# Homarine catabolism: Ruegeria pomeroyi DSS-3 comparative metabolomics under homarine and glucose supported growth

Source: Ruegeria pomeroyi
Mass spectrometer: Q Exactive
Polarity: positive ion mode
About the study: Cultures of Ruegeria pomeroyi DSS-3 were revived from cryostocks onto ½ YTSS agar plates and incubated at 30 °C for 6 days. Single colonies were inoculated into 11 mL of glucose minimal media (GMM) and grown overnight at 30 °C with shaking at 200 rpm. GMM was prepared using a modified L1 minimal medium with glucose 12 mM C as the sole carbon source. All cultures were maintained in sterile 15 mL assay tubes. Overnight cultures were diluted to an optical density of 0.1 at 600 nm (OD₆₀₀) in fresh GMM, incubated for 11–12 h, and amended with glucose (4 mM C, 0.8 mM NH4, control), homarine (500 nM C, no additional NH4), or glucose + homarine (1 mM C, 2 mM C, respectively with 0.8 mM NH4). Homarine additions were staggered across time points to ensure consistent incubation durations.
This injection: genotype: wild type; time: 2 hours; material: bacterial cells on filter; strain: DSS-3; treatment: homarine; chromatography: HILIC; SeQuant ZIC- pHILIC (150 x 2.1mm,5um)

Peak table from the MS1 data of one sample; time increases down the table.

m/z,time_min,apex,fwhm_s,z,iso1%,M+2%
191.1109,2.25,5.5e4,44,-,-,-
189.1235,2.25,4.1e4,6,-,-,-
253.1285,2.25,3.6e4,4,-,-,-
580.2176,2.25,3.2e4,6,-,-,-
890.3430,2.25,2.9e4,7,-,-,-
222.1127,2.25,2.8e4,21,-,-,-
210.1116,2.25,2.5e4,7,-,-,-
160.0970,2.25,2.4e4,33,-,-,-
197.0922,2.25,1.7e4,16,-,-,-
259.0748,2.27,1.1e5,6,-,-,-
139.0180,2.27,5.4e4,41,-,-,-
315.3007,2.27,5.2e4,36,-,-,-
144.1020,2.27,3.3e4,15,-,-,-
131.1181,2.27,2.6e4,10,-,-,-
166.0500,2.27,2.3e4,13,-,-,-
231.1232,2.27,2.2e4,13,-,-,-
330.2641,2.27,2.2e4,18,-,-,-
226.2108,2.27,1.7e4,45,-,-,-
94.0456,2.28,3.1e4,8,-,-,-
97.9919,2.28,2.6e4,38,-,-,-
62.9825,2.30,5.8e4,57,-,-,-
139.0503,2.31,3.9e4,21,-,-,-
193.0949,2.31,3.6e4,26,-,-,-
155.0339,2.31,2.6e4,14,-,-,-
123.0406,2.33,6.6e4,42,-,-,-
361.1969,2.33,2.1e4,45,-,-,-
209.1537,2.33,1.8e4,5,-,-,-
180.0445,2.35,2.1e4,30,-,-,-
102.0343,2.36,1.7e4,11,-,-,-
61.0485,2.38,2.7e4,39,-,-,-
233.9149,2.38,2.2e4,22,-,-,-
133.0635,2.38,1.8e4,8,-,-,-
142.1170,2.38,1.6e4,47,-,-,-
62.0608,2.39,1.6e5,110,-,-,-
144.9275,2.39,4.1e4,43,-,-,-
225.2075,2.41,1.3e5,59,-,-,-
128.9537,2.41,1.2e5,46,-,-,-
106.0867,2.41,1.2e5,200,-,-,-
164.0670,2.41,7.1e4,53,-,-,-
298.0970,2.41,5.8e4,22,-,-,-
